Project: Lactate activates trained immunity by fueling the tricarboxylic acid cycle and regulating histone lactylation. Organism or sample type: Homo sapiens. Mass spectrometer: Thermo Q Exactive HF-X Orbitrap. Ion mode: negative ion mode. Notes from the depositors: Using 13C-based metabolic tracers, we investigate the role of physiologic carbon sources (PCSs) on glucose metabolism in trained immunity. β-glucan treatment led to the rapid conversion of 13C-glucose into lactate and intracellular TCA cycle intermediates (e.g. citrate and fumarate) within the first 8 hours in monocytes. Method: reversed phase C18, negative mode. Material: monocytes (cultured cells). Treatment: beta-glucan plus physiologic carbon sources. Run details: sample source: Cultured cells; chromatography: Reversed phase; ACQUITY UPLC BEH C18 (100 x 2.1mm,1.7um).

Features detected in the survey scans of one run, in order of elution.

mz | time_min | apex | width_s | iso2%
112.938 | 1.83 | 1.9e4 | 32 | -
202.109 | 1.83 | 1.7e4 | 18 | -
231.135 | 1.83 | 1.2e4 | 9 | -
490.942 | 1.83 | 1.2e4 | 17 | -
126.004 | 1.83 | 1.1e4 | 7 | -
487.942 | 1.83 | 9.3e3 | 15 | -
488.941 | 1.83 | 8.0e3 | 15 | -
244.029 | 1.83 | 7.6e3 | 20 | -
265.058 | 1.83 | 7.3e3 | 6 | -
309.113 | 1.84 | 3.1e4 | 21 | -
449.025 | 1.84 | 2.9e4 | 16 | -
280.050 | 1.84 | 2.4e4 | 19 | -
335.062 | 1.84 | 2.3e4 | 40 | -
231.045 | 1.84 | 2.1e4 | 18 | -
265.149 | 1.84 | 9.1e3 | 22 | -
484.943 | 1.84 | 7.5e3 | 16 | -
230.013 | 1.85 | 1.3e4 | 13 | -
124.008 | 1.86 | 2.0e5 | 2 | -
250.039 | 1.86 | 8.6e3 | 16 | -
448.029 | 1.87 | 7.9e3 | 12 | -
267.065 | 1.88 | 2.2e4 | 12 | -
248.060 | 1.88 | 1.5e4 | 22 | -
381.055 | 1.88 | 1.1e4 | 22 | -
268.050 | 1.88 | 9.5e3 | 9 | -
204.034 | 1.89 | 6.0e4 | 7 | -
305.048 | 1.89 | 5.9e4 | 18 | -
543.140 | 1.89 | 5.7e4 | 12 | 6
397.032 | 1.89 | 2.0e4 | 34 | -
236.060 | 1.90 | 4.3e4 | 41 | -
413.005 | 1.90 | 2.8e4 | 33 | -
304.054 | 1.90 | 1.9e4 | 13 | -
218.050 | 1.90 | 1.4e4 | 14 | -
542.144 | 1.90 | 1.4e4 | 14 | -
209.935 | 1.90 | 9.3e3 | 23 | -
365.092 | 1.90 | 8.0e3 | 16 | -
330.070 | 1.91 | 6.5e4 | 15 | -
122.025 | 1.92 | 6.5e4 | 7 | -
94.981 | 1.94 | 1.1e5 | 46 | -
267.065 | 1.95 | 2.9e4 | 7 | -
151.052 | 1.95 | 1.2e4 | 12 | -
154.948 | 1.96 | 7.3e4 | 69 | -
166.889 | 1.96 | 2.4e4 | 10 | -
336.860 | 1.96 | 1.9e4 | 9 | -
167.057 | 1.96 | 1.6e4 | 58 | -
326.796 | 1.96 | 1.3e4 | 7 | -
338.857 | 1.96 | 7.8e3 | 9 | -
122.899 | 1.97 | 8.3e4 | 10 | -
224.895 | 1.97 | 5.8e4 | 10 | -
136.029 | 1.97 | 1.4e4 | 3 | -
146.939 | 1.98 | 1.7e5 | 105 | -
324.799 | 1.98 | 2.0e4 | 6 | -
135.044 | 1.98 | 1.8e4 | 10 | -
334.863 | 1.98 | 1.6e4 | 9 | -
322.802 | 1.98 | 1.1e4 | 5 | -
222.898 | 1.99 | 6.1e4 | 10 | -
267.084 | 1.99 | 2.8e4 | 4 | -
226.892 | 1.99 | 2.3e4 | 10 | -
75.009 | 2.00 | 1.6e5 | 49 | -
111.020 | 2.00 | 5.8e4 | 103 | -
88.041 | 2.01 | 5.0e4 | 43 | -
92.026 | 2.01 | 3.2e4 | 7 | -
432.972 | 2.01 | 2.1e4 | 10 | -
166.984 | 2.01 | 1.3e4 | 9 | -
429.982 | 2.01 | 8.6e3 | 9 | -
118.907 | 2.03 | 1.5e4 | 8 | -
295.952 | 2.03 | 8.5e3 | 9 | -
116.904 | 2.03 | 7.9e3 | 8 | -
428.978 | 2.04 | 8.2e4 | 9 | -
430.975 | 2.04 | 7.3e4 | 10 | -
365.051 | 2.04 | 3.4e4 | 23 | -
136.029 | 2.04 | 2.4e4 | 7 | -
619.109 | 2.04 | 1.3e4 | 10 | -
297.949 | 2.04 | 9.2e3 | 9 | -
160.893 | 2.04 | 7.5e3 | 12 | -
112.052 | 2.05 | 1.2e5 | 16 | -
267.066 | 2.05 | 4.7e4 | 7 | -
633.134 | 2.05 | 7.5e3 | 10 | -
268.071 | 2.06 | 1.1e5 | 12 | 9
267.082 | 2.06 | 6.3e4 | 10 | -
269.078 | 2.06 | 5.9e4 | 10 | -
267.080 | 2.06 | 4.7e4 | 9 | -
145.051 | 2.06 | 2.5e4 | 21 | -
589.075 | 2.06 | 2.2e4 | 11 | -
116.910 | 2.06 | 1.5e4 | 4 | -
857.160 | 2.06 | 8.7e3 | 9 | -
267.067 | 2.08 | 4.3e4 | 6 | -
803.240 | 2.08 | 1.3e4 | 5 | -
357.070 | 2.08 | 1.1e4 | 10 | -
330.070 | 2.11 | 1.4e5 | 6 | -
543.140 | 2.11 | 6.0e4 | 10 | -
138.056 | 2.11 | 2.1e4 | 45 | -
557.138 | 2.11 | 1.8e4 | 10 | -
542.144 | 2.11 | 1.4e4 | 12 | -
394.986 | 2.11 | 9.9e3 | 15 | -
267.101 | 2.11 | 7.3e3 | 10 | -
303.051 | 2.12 | 1.8e5 | 8 | 31
220.918 | 2.12 | 6.6e4 | 11 | -
222.916 | 2.12 | 6.2e4 | 10 | 37
102.949 | 2.12 | 4.2e4 | 8 | -
190.055 | 2.13 | 3.6e4 | 3 | -
392.089 | 2.13 | 2.8e4 | 9 | -
208.029 | 2.13 | 1.9e4 | 11 | -
267.087 | 2.13 | 1.1e4 | 10 | -
226.084 | 2.13 | 8.4e3 | 9 | -
449.025 | 2.15 | 1.7e4 | 8 | -
366.999 | 2.15 | 9.3e3 | 32 | -
210.932 | 2.16 | 2.5e4 | 19 | -
490.941 | 2.16 | 7.4e3 | 8 | -
208.935 | 2.17 | 7.9e4 | 24 | -
131.072 | 2.17 | 4.0e4 | 10 | -
288.986 | 2.17 | 1.4e4 | 20 | -
103.004 | 2.17 | 9.2e3 | 11 | -
124.008 | 2.19 | 1.9e5 | 7 | -
236.060 | 2.19 | 1.2e5 | 11 | -
120.902 | 2.19 | 7.0e4 | 5 | -
140.987 | 2.19 | 5.4e4 | 10 | -
222.045 | 2.19 | 8.2e3 | 16 | -
550.165 | 2.20 | 1.3e4 | 10 | -
336.077 | 2.20 | 8.6e3 | 9 | -
166.018 | 2.20 | 8.1e3 | 22 | -
318.062 | 2.21 | 9.5e3 | 7 | -
190.055 | 2.22 | 1.3e5 | 13 | -
251.104 | 2.22 | 2.6e4 | 7 | -
204.034 | 2.23 | 1.0e5 | 24 | 5
216.034 | 2.23 | 9.5e3 | 8 | -
94.981 | 2.25 | 9.8e4 | 14 | -
116.929 | 2.25 | 7.7e3 | 96 | -
276.932 | 2.26 | 2.0e4 | 53 | -
258.921 | 2.26 | 1.6e4 | 68 | -
76.970 | 2.26 | 1.6e4 | 120 | -
270.976 | 2.26 | 1.3e4 | 20 | -
247.040 | 2.27 | 8.1e3 | 7 | -
156.937 | 2.29 | 2.0e4 | 9 | -
194.911 | 2.29 | 1.6e4 | 9 | -
175.960 | 2.29 | 1.1e4 | 239 | -
240.911 | 2.30 | 5.3e4 | 17 | -
242.873 | 2.30 | 5.1e4 | 129 | -
102.949 | 2.30 | 4.4e4 | 116 | -
218.964 | 2.30 | 3.3e4 | 46 | -
173.958 | 2.30 | 3.1e4 | 26 | -
192.914 | 2.30 | 2.5e4 | 9 | -
336.899 | 2.30 | 1.9e4 | 17 | -
232.925 | 2.30 | 1.3e4 | 19 | -
239.088 | 2.30 | 1.1e4 | 13 | -
320.887 | 2.30 | 1.0e4 | 15 | -
248.060 | 2.30 | 8.8e3 | 15 | -
586.097 | 2.30 | 8.6e3 | 4 | -
203.050 | 2.30 | 8.5e3 | 7 | -
155.947 | 2.30 | 7.8e3 | 20 | -
238.095 | 2.31 | 2.0e4 | 13 | -
196.895 | 2.31 | 8.1e3 | 14 | -
206.046 | 2.31 | 7.3e3 | 8 | -
94.981 | 2.33 | 9.9e4 | 60 | -
212.916 | 2.34 | 1.9e4 | 19 | -
112.986 | 2.36 | 6.2e4 | 18 | -
246.045 | 2.36 | 4.1e4 | 7 | -
145.051 | 2.36 | 2.1e4 | 4 | -
112.938 | 2.36 | 1.8e4 | 19 | -
230.882 | 2.36 | 8.1e3 | 13 | -
151.008 | 2.36 | 7.4e3 | 19 | -
218.013 | 2.37 | 2.5e4 | 20 | -
236.006 | 2.38 | 1.3e4 | 8 | -
251.079 | 2.39 | 1.3e4 | 6 | -
429.082 | 2.39 | 2.9e4 | 5 | -
135.032 | 2.39 | 2.7e4 | 9 | -
305.055 | 2.39 | 8.4e3 | 5 | -
73.030 | 2.39 | 7.5e3 | 16 | -
662.160 | 2.40 | 5.0e4 | 4 | 10
350.056 | 2.40 | 1.1e4 | 10 | -
330.576 | 2.40 | 1.1e4 | 4 | -
81.278 | 2.40 | 9.2e3 | 6 | -
188.987 | 2.41 | 6.2e4 | 2 | -
164.067 | 2.42 | 1.2e4 | 10 | -
262.051 | 2.44 | 1.3e4 | 6 | -
148.044 | 2.44 | 8.9e3 | 10 | -
309.113 | 2.45 | 1.6e5 | 5 | 4
188.987 | 2.45 | 9.9e4 | 9 | -
257.078 | 2.45 | 1.4e4 | 6 | -
293.055 | 2.45 | 1.1e4 | 5 | -
147.046 | 2.46 | 1.2e5 | 5 | -
230.013 | 2.46 | 5.8e4 | 7 | -
231.932 | 2.46 | 5.0e4 | 46 | -
164.069 | 2.46 | 1.9e4 | 3 | -
235.954 | 2.46 | 1.0e4 | 15 | -
112.052 | 2.47 | 1.2e5 | 5 | -
548.149 | 2.47 | 7.7e3 | 8 | -
151.027 | 2.48 | 8.7e4 | 23 | -
215.140 | 2.48 | 2.7e4 | 5 | -
260.060 | 2.48 | 1.2e4 | 7 | -
497.063 | 2.48 | 8.0e3 | 9 | -
124.008 | 2.49 | 1.9e5 | 9 | -
310.003 | 2.49 | 5.6e4 | 12 | -
227.141 | 2.49 | 2.6e4 | 12 | -
145.051 | 2.49 | 2.5e4 | 6 | -
261.154 | 2.49 | 2.4e4 | 7 | -
299.974 | 2.49 | 1.5e4 | 12 | -
278.034 | 2.49 | 8.7e3 | 10 | -
227.093 | 2.49 | 7.3e3 | 8 | -
258.135 | 2.50 | 6.5e4 | 7 | -
346.057 | 2.50 | 4.6e4 | 5 | -
